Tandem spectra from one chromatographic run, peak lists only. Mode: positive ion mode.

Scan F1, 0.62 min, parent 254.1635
70.0637, 3
71.0509, 4
98.0614, 11
108.0665, 2
110.0744, 3
111.0687, 3
122.0959, 6
125.0730, 10
126.0738, 3
154.0712, 8
155.1173, 2
167.1170, 23
168.1249, 3
168.9727, 2
193.0991, 6
194.1367, 3
195.1125, 100
196.1182, 7
198.9232, 3
216.9418, 2
218.9908, 3
224.1521, 3
234.9513, 8
235.9458, 2
236.9553, 2
239.1385, 4
252.1747, 2
254.1596, 8

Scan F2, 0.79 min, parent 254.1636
70.0674, 3
86.0959, 4
98.0590, 9
99.0588, 3
100.0764, 3
122.1047, 4
124.0137, 3
124.1131, 3
125.0699, 24
126.0747, 5
154.0783, 6
159.9974, 3
165.0761, 3
166.1343, 3
167.1178, 15
168.1201, 8
174.9823, 4
185.0990, 2
195.1137, 100
196.1163, 36
198.9135, 6
216.9390, 6
234.9432, 6

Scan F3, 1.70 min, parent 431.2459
70.0604, 9
74.0584, 8
83.0598, 7
86.0941, 15
116.0678, 8
142.1149, 9
147.0870, 9
152.1075, 8
153.0996, 8
159.0959, 7
165.0518, 7
183.1101, 6
186.1240, 8
187.1512, 7
188.1469, 7
189.1274, 8
197.1257, 8
199.1044, 12
215.1405, 13
217.1179, 100
235.0849, 12
243.1404, 11
244.1273, 7
260.2036, 7
299.1187, 8
318.1687, 7
319.1428, 13
334.1408, 7

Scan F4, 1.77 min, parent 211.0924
70.0655, 7
83.0595, 8
92.0504, 5
105.0462, 8
110.0758, 15
114.0845, 6
122.9723, 6
138.1287, 13
141.0506, 16
154.0707, 6
160.0778, 7
166.0683, 9
168.0692, 100
168.9829, 7
169.0738, 17
182.0759, 22
183.0892, 32
184.0889, 16
184.1546, 5
190.9632, 5
194.0319, 8
196.0645, 46
197.0700, 32

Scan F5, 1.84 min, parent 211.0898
81.0334, 2
82.0521, 3
83.0540, 2
110.0730, 6
119.0672, 2
122.0837, 2
125.0667, 3
138.0692, 2
138.1292, 2
142.0596, 2
153.0523, 3
156.0794, 2
167.0634, 3
168.0694, 100
169.0708, 7
172.0594, 3
174.1068, 2
181.0802, 5
182.1037, 2
183.0919, 21
184.0907, 12
190.1016, 1
193.0704, 2
196.0613, 49
197.0672, 15
200.0810, 2
209.0788, 2
211.0859, 89

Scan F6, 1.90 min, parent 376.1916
125.0705, 25
135.0914, 11
145.0605, 11
148.0466, 10
149.0177, 9
153.0995, 42
169.1379, 9
181.0970, 52
182.0986, 19
193.1982, 9
203.0667, 10
215.1344, 11
220.1423, 12
223.1219, 9
228.0618, 9
229.1560, 84
233.1292, 12
238.1530, 9
239.1381, 60
240.1442, 15
241.1434, 9
267.1309, 18
294.1782, 18
295.1815, 16
311.0520, 9
312.1929, 100
313.1763, 13
341.1468, 10

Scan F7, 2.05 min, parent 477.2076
129.0974, 9
140.0685, 9
141.0617, 10
150.0567, 22
151.0593, 17
156.0713, 9
157.0984, 12
169.1016, 10
171.0804, 9
197.1284, 25
209.0509, 10
214.0525, 31
215.1381, 14
217.1107, 13
219.0928, 8
229.1537, 65
230.1485, 22
235.0809, 15
237.1218, 60
238.1271, 11
249.0877, 14
263.0647, 32
267.1378, 9
281.0752, 28
360.1235, 11
378.1244, 100
379.1249, 31
405.7902, 9

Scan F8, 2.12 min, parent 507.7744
110.0699, 13
155.0905, 26
167.0639, 15
181.1056, 20
191.0807, 24
208.1210, 15
217.1159, 100
218.1235, 18
226.1197, 21
231.0987, 14
235.1139, 13
239.1283, 15
244.1308, 29
249.1043, 25
253.0050, 17
266.1162, 20
267.1272, 20
295.1408, 14
301.1921, 14
314.1730, 47
315.1796, 25
342.1691, 14
345.1635, 21
346.1479, 30
363.1803, 24
364.1761, 18
446.2297, 19
474.2048, 29

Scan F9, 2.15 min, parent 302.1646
70.0632, 30
85.0463, 12
91.0563, 29
98.0588, 25
101.0670, 17
119.0513, 9
130.0581, 12
131.0527, 9
136.0769, 78
137.0766, 9
144.0490, 11
147.0736, 29
155.0534, 10
169.1342, 76
170.1348, 35
174.0474, 9
175.1085, 9
189.0945, 9
197.1269, 57
201.1336, 9
214.1127, 10
221.0986, 11
227.0988, 27
233.1266, 100
234.1261, 9
236.1409, 24
244.1268, 29
261.1176, 26

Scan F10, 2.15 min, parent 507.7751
110.0695, 49
163.0919, 14
166.0601, 15
181.0994, 11
183.1421, 22
207.1013, 13
208.1106, 23
213.1252, 15
217.1175, 100
226.1185, 25
235.1153, 27
246.1270, 30
262.1394, 11
266.1284, 19
300.1452, 16
314.1685, 79
315.1783, 25
339.2039, 13
345.1585, 26
346.1630, 30
363.1870, 27
446.2025, 16
473.2208, 12
474.2139, 25
475.2055, 29
476.2544, 14
491.2302, 21
493.2050, 11

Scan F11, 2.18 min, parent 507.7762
70.0620, 9
110.0694, 13
155.0922, 17
181.0980, 10
191.0836, 10
195.1067, 7
208.1070, 8
217.1176, 100
218.1221, 13
227.1044, 6
235.1170, 10
237.1151, 15
249.0953, 7
266.1244, 24
267.1259, 6
314.1754, 49
315.1774, 10
318.1611, 9
345.1683, 16
346.1464, 16
347.1542, 9
363.1761, 39
446.2128, 9
473.2201, 11
474.2089, 18
475.2149, 7
476.2607, 11
491.2346, 6

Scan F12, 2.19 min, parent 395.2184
70.0602, 9
110.0719, 48
155.0877, 46
163.0919, 9
167.0770, 9
181.0969, 12
182.0897, 9
183.1423, 10
204.0926, 10
212.1493, 10
217.1194, 32
221.1051, 14
229.1510, 11
235.1154, 15
245.1130, 9
248.1116, 16
249.0901, 27
266.1266, 100
267.1296, 14
276.1825, 9
279.1524, 10
300.1624, 12
317.2318, 9
328.1273, 11
345.1627, 14
363.1837, 10
391.2209, 9
393.2154, 11

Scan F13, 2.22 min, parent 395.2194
70.0617, 14
110.0694, 52
111.0752, 9
155.0925, 66
168.0931, 14
174.0558, 9
179.1465, 10
180.1118, 9
181.1055, 11
183.1525, 14
211.1362, 10
217.1153, 20
227.0908, 11
229.1524, 19
246.1275, 9
248.1099, 14
249.0963, 12
250.0962, 14
266.1256, 100
285.1737, 9
296.1548, 17
300.1431, 9
314.1627, 22
322.1714, 21
324.1738, 9
339.1960, 19
345.1721, 13
352.1565, 10

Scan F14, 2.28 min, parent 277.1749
70.0620, 58
73.0744, 7
84.0449, 49
86.0968, 55
98.0627, 14
100.0746, 13
110.0700, 10
126.0543, 17
128.0712, 8
130.0493, 33
137.0731, 15
147.0766, 32
148.0781, 10
151.1201, 12
167.1562, 10
169.1318, 97
170.1297, 8
183.1496, 81
184.1541, 17
194.1436, 13
197.1304, 20
211.1419, 100
227.1033, 29
228.1010, 10
229.1576, 9
244.1438, 28
264.2101, 16
265.2015, 10

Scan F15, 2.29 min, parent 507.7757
70.0641, 28
110.0735, 26
155.0916, 59
159.0878, 30
181.0974, 33
187.1380, 23
191.0845, 35
203.1036, 21
213.1257, 30
217.1206, 100
218.1237, 32
227.1177, 21
233.0983, 46
237.1199, 23
246.1181, 35
249.0943, 25
266.1275, 88
302.1689, 22
314.1664, 98
316.1776, 27
336.1721, 22
345.1777, 29
363.1856, 40
445.2145, 22
446.2132, 29
473.2182, 42
474.2159, 57
491.2397, 22

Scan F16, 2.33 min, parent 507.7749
104.0494, 18
110.0696, 17
115.0879, 10
127.0849, 12
128.0683, 10
180.1123, 14
207.1229, 12
210.1166, 12
215.1405, 10
217.1192, 100
237.1161, 18
244.1665, 11
247.1392, 12
262.0887, 11
263.1319, 14
266.1243, 27
300.1497, 13
301.1727, 12
302.1732, 14
314.1710, 32
327.1519, 18
335.1786, 16
346.1674, 12
363.1806, 40
376.1163, 12
393.1027, 11
446.2025, 16
461.2366, 11

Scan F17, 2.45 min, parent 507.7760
110.0710, 61
155.0905, 20
181.0971, 43
191.0866, 33
207.1060, 18
208.1066, 20
209.0879, 21
213.1264, 17
214.1133, 18
217.1178, 100
218.1214, 55
232.1233, 17
235.1197, 32
266.1277, 46
267.1196, 18
282.1509, 20
286.1469, 25
300.1586, 23
314.1772, 45
319.1541, 17
334.1913, 23
345.1617, 41
346.1558, 41
363.1834, 63
393.1756, 20
473.2203, 38
474.2125, 47
491.2329, 26

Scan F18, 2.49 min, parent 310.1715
70.0632, 43
84.0804, 15
101.1057, 5
103.0514, 7
104.0535, 13
120.0822, 24
121.0856, 9
129.1019, 15
130.0866, 29
131.0894, 5
135.0895, 5
147.1152, 34
152.0759, 6
181.1016, 6
182.1036, 7
202.1055, 6
208.1488, 5
209.1247, 10
217.1338, 55
218.1361, 8
226.1542, 16
227.1425, 6
229.1128, 5
244.1657, 100
245.1317, 20
246.1347, 8
263.1523, 5
300.1750, 12

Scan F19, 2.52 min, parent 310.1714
70.0636, 26
84.0792, 37
98.0589, 7
104.0518, 13
120.0810, 20
125.0806, 4
129.0984, 8
130.0833, 23
137.0447, 5
147.1131, 35
151.0869, 4
153.1011, 6
154.0629, 4
179.0782, 5
181.1044, 5
191.1131, 4
201.1006, 4
203.1395, 4
209.1335, 11
213.1160, 4
217.1328, 62
226.1498, 14
227.1364, 8
244.1655, 100
245.1673, 25
300.1691, 24
301.1719, 5
302.1793, 4

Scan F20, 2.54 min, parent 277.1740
70.0641, 90
79.0488, 17
86.0939, 51
97.0767, 21
98.0589, 28
125.0022, 11
125.0735, 41
137.0745, 13
139.0861, 16
151.9499, 12
153.0677, 25
166.1177, 13
167.0832, 100
183.1519, 71
184.1069, 34
185.1046, 20
195.0778, 25
202.0508, 11
206.9730, 11
211.1408, 19
212.1033, 29
229.1510, 18
234.1666, 19
239.1379, 25
240.0654, 13
258.1483, 13
263.1565, 21
264.1498, 12

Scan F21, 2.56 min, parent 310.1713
68.0477, 4
70.0643, 31
71.0668, 3
84.0793, 21
98.0589, 5
104.0514, 16
120.0809, 32
121.0811, 6
124.0732, 3
128.0854, 3
129.1051, 8
130.0876, 20
147.1127, 47
148.1187, 5
151.0948, 4
152.0731, 5
153.0968, 5
181.0946, 5
201.1090, 5
209.1293, 7
217.1326, 54
218.0198, 3
226.1548, 23
244.1661, 100
245.1492, 5
246.1276, 6
255.1181, 5
300.1673, 18

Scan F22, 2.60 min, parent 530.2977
70.0602, 5
116.0675, 5
127.0874, 13
129.1045, 5
147.1098, 4
155.0863, 9
165.0596, 5
217.1354, 11
218.0950, 6
226.1504, 5
229.1521, 100
230.1568, 15
235.1039, 4
242.0942, 5
245.1310, 12
257.1684, 4
281.1194, 5
286.1755, 23
287.1821, 7
301.0170, 5
302.1441, 9
341.1320, 5
342.6760, 6
355.1172, 4
363.1862, 5
383.2271, 6
384.2310, 6
384.6550, 5

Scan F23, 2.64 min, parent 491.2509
81.0675, 10
120.0824, 13
136.0836, 10
165.1167, 11
172.0683, 11
173.0899, 10
177.0791, 12
199.1095, 42
200.1031, 10
217.1341, 100
218.1282, 13
227.1012, 69
228.1098, 18
229.1261, 19
233.1369, 16
245.1195, 18
246.1372, 11
247.1335, 22
272.1295, 12
284.1732, 11
304.1766, 11
310.1307, 11
314.2640, 13
326.1714, 26
344.1801, 92
345.1860, 22
376.1587, 11
443.2079, 12

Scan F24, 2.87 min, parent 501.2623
70.0645, 11
120.0801, 9
127.0861, 13
133.0599, 13
136.0757, 26
155.0806, 32
156.0857, 15
183.1491, 25
184.1480, 8
204.1332, 9
213.0892, 41
214.0814, 12
217.1344, 31
229.1013, 12
230.1137, 100
231.1205, 23
233.1289, 22
245.1329, 27
252.1369, 26
261.1249, 23
268.1679, 11
301.1904, 10
302.1478, 17
329.1865, 9
337.2264, 39
338.2219, 10
365.2201, 15
366.2227, 9

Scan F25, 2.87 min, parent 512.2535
70.0640, 24
91.0504, 13
136.0772, 100
155.0855, 15
160.0700, 14
183.1485, 13
213.0858, 26
217.1329, 66
218.1461, 13
227.1199, 17
230.1179, 20
233.1285, 27
245.1354, 15
252.1324, 13
256.1476, 16
261.1228, 38
302.1507, 24
341.2149, 14
359.2050, 35
365.2151, 22
373.2073, 18
387.1928, 14
390.1848, 14
395.1902, 13
448.1880, 15
457.7109, 13
501.2890, 16
502.2469, 23

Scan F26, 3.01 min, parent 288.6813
70.0619, 9
86.0924, 9
93.0437, 8
95.0680, 7
110.0705, 100
116.0675, 14
135.1040, 8
142.0212, 11
144.0719, 7
157.0759, 6
159.0662, 8
167.1543, 9
172.0685, 8
175.0663, 8
178.1348, 25
212.1353, 9
223.0839, 11
223.1552, 55
230.0491, 7
233.2019, 8
234.1275, 7
235.1234, 8
251.1546, 29
252.1335, 11
270.1751, 12
273.1789, 9
285.1628, 8
286.1794, 12

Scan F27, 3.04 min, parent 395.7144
70.0626, 22
86.0898, 9
92.0502, 9
107.0480, 16
118.0741, 9
120.0803, 26
121.0781, 10
136.0750, 100
137.0765, 12
155.0833, 40
178.0612, 9
183.1437, 9
217.1321, 48
229.1538, 29
230.1523, 15
245.1319, 76
247.1358, 9
250.1028, 10
252.1229, 10
261.1256, 38
268.1483, 10
273.1186, 15
286.1791, 12
302.1495, 17
303.1767, 9
318.1395, 10
335.1653, 10
349.1599, 9

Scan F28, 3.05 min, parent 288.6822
70.0671, 16
83.0536, 9
95.0600, 8
110.0709, 100
116.0673, 33
122.0691, 7
155.0849, 9
159.0068, 7
161.0710, 8
166.0598, 9
167.9957, 9
172.0800, 8
175.0576, 10
178.1298, 56
183.0575, 13
206.1251, 15
214.1030, 10
222.1705, 8
223.1518, 40
224.1511, 23
229.1602, 14
233.1431, 7
249.1427, 7
252.1533, 10
270.1875, 22
276.0654, 10
286.1902, 9
287.1787, 8

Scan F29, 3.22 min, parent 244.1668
84.0792, 7
107.0547, 9
120.0774, 5
130.0621, 5
137.0669, 6
142.0667, 8
153.0754, 9
158.0623, 15
159.0695, 55
160.0661, 11
162.0515, 8
168.0702, 8
172.0749, 10
173.0837, 4
183.0663, 8
184.0681, 5
185.0726, 8
197.0859, 9
200.0665, 8
221.1174, 7
226.1119, 5
228.0618, 7
242.1567, 13
244.1698, 100

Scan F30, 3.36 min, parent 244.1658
132.0838, 7
144.0569, 4
146.0683, 6
156.0395, 5
158.0604, 6
159.0668, 64
162.0563, 5
163.0569, 6
172.0768, 22
173.0820, 13
174.0562, 6
175.0656, 22
184.0767, 6
185.0863, 13
188.0768, 4
189.0834, 6
191.0606, 5
198.0565, 4
199.0993, 6
200.9563, 9
210.0844, 4
240.1744, 6
240.9752, 4
242.1560, 7
244.1691, 100

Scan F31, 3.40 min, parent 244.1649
132.0762, 8
147.0634, 6
154.0708, 15
158.0601, 6
159.0669, 54
160.0775, 13
168.0786, 8
172.0764, 41
173.0838, 5
175.0580, 5
176.0714, 8
182.1018, 11
183.0695, 8
184.0757, 13
185.0826, 7
186.0974, 5
197.0894, 10
209.0874, 9
210.0933, 8
215.0932, 8
224.1038, 5
242.1537, 23
244.1683, 100

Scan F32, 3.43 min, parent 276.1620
133.0521, 11
144.0794, 8
146.0601, 17
147.0632, 15
158.0657, 10
159.0726, 18
163.0591, 11
166.0599, 14
174.0808, 10
175.0625, 39
176.0605, 9
183.0663, 11
184.0732, 34
188.0683, 10
198.0902, 21
200.0778, 8
201.0732, 13
203.0938, 10
212.1153, 14
214.0818, 8
225.0683, 9
230.1166, 11
239.9465, 12
249.1060, 16
258.1483, 100
259.1495, 26
274.1782, 24
276.1594, 22

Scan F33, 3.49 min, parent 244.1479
79.0487, 6
89.0361, 7
118.0673, 6
130.0663, 8
146.0561, 12
154.0627, 6
158.0549, 26
158.9185, 7
159.0667, 100
160.0724, 17
162.0513, 15
163.0535, 6
172.0756, 51
173.0810, 16
175.0598, 23
176.0674, 6
183.0644, 11
184.0715, 24
185.0760, 9
186.0830, 14
196.0629, 6
198.0877, 12
210.0932, 6
212.1065, 14
213.1250, 7
216.0896, 6
229.1122, 6
242.1455, 7

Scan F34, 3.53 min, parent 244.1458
93.0500, 5
106.0613, 8
116.0538, 8
130.0623, 13
142.9877, 7
146.0576, 6
158.0589, 19
159.0666, 100
159.9973, 5
160.0699, 7
162.0554, 14
163.0839, 6
172.0765, 31
174.0854, 10
175.0549, 6
176.0694, 5
184.0700, 20
185.0831, 26
186.0891, 7
187.0465, 6
197.0806, 14
198.0900, 9
200.1042, 7
202.0871, 5
206.0571, 7
216.1135, 5
225.1070, 6
242.1553, 16

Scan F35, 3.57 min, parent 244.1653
104.0556, 3
115.0602, 3
130.0622, 3
146.0602, 5
147.0788, 4
154.0707, 2
158.0627, 4
159.0676, 31
160.0690, 15
162.0582, 2
172.0750, 18
173.0726, 5
174.0558, 2
181.0968, 4
183.0664, 4
184.0758, 32
185.0812, 8
186.0800, 12
197.0804, 2
198.0934, 4
199.0700, 2
200.0714, 3
203.1303, 3
212.1015, 3
213.0876, 2
216.1039, 3
242.1517, 14
244.1675, 100

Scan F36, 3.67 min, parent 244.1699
117.0581, 2
118.0671, 2
130.0619, 3
144.0410, 2
146.0608, 2
147.0718, 2
154.0704, 2
158.0650, 4
159.0678, 55
160.0722, 13
172.0760, 31
173.0766, 8
174.0541, 10
175.0614, 11
176.0678, 2
182.0584, 2
184.0760, 21
185.0830, 15
186.0852, 12
188.0672, 1
198.1013, 2
200.0979, 2
242.1554, 14
244.1692, 100

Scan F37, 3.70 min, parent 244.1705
70.0601, 2
92.0624, 1
121.0290, 2
130.0668, 1
132.0833, 1
140.1132, 2
145.0560, 4
146.0599, 3
147.0662, 1
158.0597, 2
159.0670, 32
160.0734, 5
162.0499, 3
168.0801, 3
172.0735, 13
173.0781, 3
174.0602, 3
175.0597, 2
184.0759, 16
185.0842, 4
186.0833, 4
188.0672, 1
199.0984, 1
210.0650, 1
213.1433, 1
214.1234, 2
242.1553, 8
244.1689, 100

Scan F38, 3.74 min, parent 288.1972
132.0470, 5
142.0745, 5
146.0604, 5
147.0635, 6
158.0602, 5
159.0699, 49
160.0734, 9
161.0795, 9
162.0538, 11
171.0668, 6
172.0789, 12
173.0794, 5
175.0618, 14
176.0658, 6
183.0696, 7
184.0768, 23
185.0877, 5
186.0909, 13
188.0727, 9
189.0656, 6
196.0707, 6
198.0930, 11
250.1539, 5
270.0101, 6
270.1834, 46
271.1844, 8
286.1789, 56
288.1970, 100

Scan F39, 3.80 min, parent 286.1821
130.0620, 13
143.0941, 16
145.0490, 10
158.0567, 24
159.0684, 79
160.0715, 16
162.0549, 11
172.0790, 25
175.0667, 22
176.0712, 22
183.0709, 17
184.0743, 79
185.0771, 16
186.0779, 11
187.0548, 13
188.0709, 14
190.0218, 11
196.0779, 14
198.0907, 30
200.1045, 25
205.1294, 14
214.1218, 16
226.1237, 18
240.1407, 13
244.1685, 11
268.1663, 10
270.1873, 59
286.1807, 100

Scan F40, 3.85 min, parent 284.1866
120.0426, 18
142.0669, 19
143.1020, 26
146.0604, 24
156.0791, 21
158.0521, 20
159.0638, 100
160.0713, 18
162.0517, 33
172.0752, 30
174.0475, 19
175.0640, 51
178.1753, 30
183.0752, 19
184.0729, 80
185.0839, 41
186.0823, 18
188.1115, 18
191.9424, 26
198.0898, 92
210.0934, 18
211.0924, 18
212.1090, 23
222.0856, 18
232.9393, 20
248.9456, 23
254.0401, 19
268.1679, 33

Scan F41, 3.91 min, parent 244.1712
120.0425, 1
131.0672, 1
145.0500, 1
146.0602, 1
148.0699, 2
154.0707, 1
158.0573, 1
159.0682, 32
160.0726, 10
163.0593, 1
168.0836, 1
169.0882, 1
172.0737, 14
173.0825, 4
175.0612, 2
176.0629, 1
183.9689, 1
184.0755, 10
185.0819, 7
186.0620, 1
187.0712, 1
199.0898, 1
200.1164, 1
202.0815, 1
216.1414, 1
240.1344, 1
242.1549, 9
244.1695, 100

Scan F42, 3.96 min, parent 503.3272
162.0513, 9
171.1330, 5
185.0810, 5
222.1420, 3
232.1417, 5
242.1508, 55
243.1534, 9
244.1705, 100
245.1732, 20
248.8645, 5
258.1515, 11
260.1614, 53
261.1661, 6
293.0630, 4
306.1026, 3
341.1313, 3
392.1536, 3
409.3918, 3
414.2035, 5
459.2652, 3

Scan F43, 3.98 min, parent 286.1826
118.0674, 7
130.0645, 9
133.0449, 5
158.0611, 10
159.0671, 33
160.0758, 18
162.0532, 12
172.0775, 18
173.0817, 8
175.0642, 20
183.0672, 12
184.0741, 32
185.0813, 17
186.0596, 16
188.0713, 8
198.0891, 41
199.0899, 7
200.0733, 8
201.0801, 6
202.0879, 9
212.1080, 10
213.1086, 6
216.1111, 9
226.1238, 11
240.1370, 13
269.1622, 6
270.1855, 11
286.1811, 100

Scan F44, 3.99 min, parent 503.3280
153.1307, 1
159.0794, 3
162.0516, 2
194.0586, 2
204.1764, 1
239.1181, 1
240.1443, 2
244.1684, 100
245.1754, 18
246.1697, 2
247.1785, 2
258.1576, 6
260.1632, 29
261.1733, 3
262.2117, 1
299.2281, 2
301.8912, 1
337.1410, 2
344.8977, 3
409.1605, 2

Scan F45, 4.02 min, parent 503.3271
83.0888, 8
135.1192, 7
153.1310, 14
172.0772, 6
174.0562, 7
196.0531, 10
242.1587, 4
244.1688, 100
245.1748, 10
258.1511, 6
260.1614, 73
261.1617, 19
363.1262, 5
500.2907, 9

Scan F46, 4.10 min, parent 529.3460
159.0556, 6
161.0474, 5
162.0601, 5
172.0939, 6
185.0818, 7
186.0890, 7
211.1389, 6
258.1818, 4
260.1660, 76
261.1690, 20
267.1483, 5
267.7841, 7
270.1851, 100
271.1866, 17
272.2030, 42
273.2052, 24
299.1515, 5
355.9952, 8
357.1747, 5
383.2568, 6
514.2588, 9
527.3144, 7

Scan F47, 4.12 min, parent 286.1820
144.0432, 8
146.0591, 9
147.0647, 12
158.0589, 20
159.0661, 70
160.0730, 12
162.0563, 16
168.0798, 11
171.0666, 6
172.0750, 32
173.0790, 7
175.0626, 35
176.0706, 20
183.0619, 8
184.0744, 48
185.0794, 8
186.0835, 25
187.0689, 6
188.0719, 6
198.0912, 33
199.1004, 14
200.1034, 12
201.0773, 10
202.0816, 7
210.0839, 5
212.1136, 11
284.1996, 6
286.1806, 100

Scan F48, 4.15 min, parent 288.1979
130.0621, 6
146.0632, 3
147.0658, 3
155.0612, 2
156.0845, 3
158.0606, 10
159.0682, 37
160.0727, 8
162.0544, 10
172.0750, 17
173.0782, 3
174.0584, 2
175.0629, 13
176.0662, 6
183.0671, 6
184.0742, 22
185.0809, 6
186.0855, 13
187.0853, 4
188.0679, 6
189.0770, 4
198.0902, 16
199.0954, 5
200.0705, 4
240.1378, 3
270.1835, 6
286.1801, 37
288.1955, 100

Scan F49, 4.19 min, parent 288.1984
130.0666, 4
132.0415, 4
146.0572, 6
147.0622, 3
156.0756, 3
158.0588, 12
159.0666, 35
160.0719, 8
162.0562, 9
172.0753, 14
174.0520, 3
175.0608, 14
176.0684, 5
183.0670, 11
184.0755, 19
185.0804, 9
186.0844, 13
188.0720, 6
196.0723, 2
198.0917, 32
199.0973, 5
200.0909, 3
201.0793, 3
202.0889, 4
212.1087, 4
270.1823, 3
286.1797, 56
288.1966, 100

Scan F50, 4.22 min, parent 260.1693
130.0635, 2
133.0525, 1
146.0593, 10
147.0676, 12
148.0721, 1
158.0596, 1
159.0670, 1
161.0426, 1
162.0548, 2
174.0529, 1
175.0634, 64
176.0669, 7
177.0675, 1
186.0617, 1
188.0706, 12
189.0757, 4
190.0826, 1
200.1039, 1
202.0851, 1
260.1661, 100

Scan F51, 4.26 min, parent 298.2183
95.0836, 6
130.0641, 7
146.0548, 6
158.0566, 13
159.0640, 39
168.1280, 3
172.0745, 23
173.0815, 9
176.0712, 7
184.0766, 13
186.0880, 9
188.0762, 10
202.1168, 5
211.0988, 10
212.1061, 8
226.1266, 5
238.1135, 4
240.2329, 4
243.9520, 5
254.1412, 4
256.1673, 4
268.1798, 4
296.2002, 7
298.2157, 100

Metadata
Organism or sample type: Pseudomonas aeruginosa
Mass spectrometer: microTOF LC
Run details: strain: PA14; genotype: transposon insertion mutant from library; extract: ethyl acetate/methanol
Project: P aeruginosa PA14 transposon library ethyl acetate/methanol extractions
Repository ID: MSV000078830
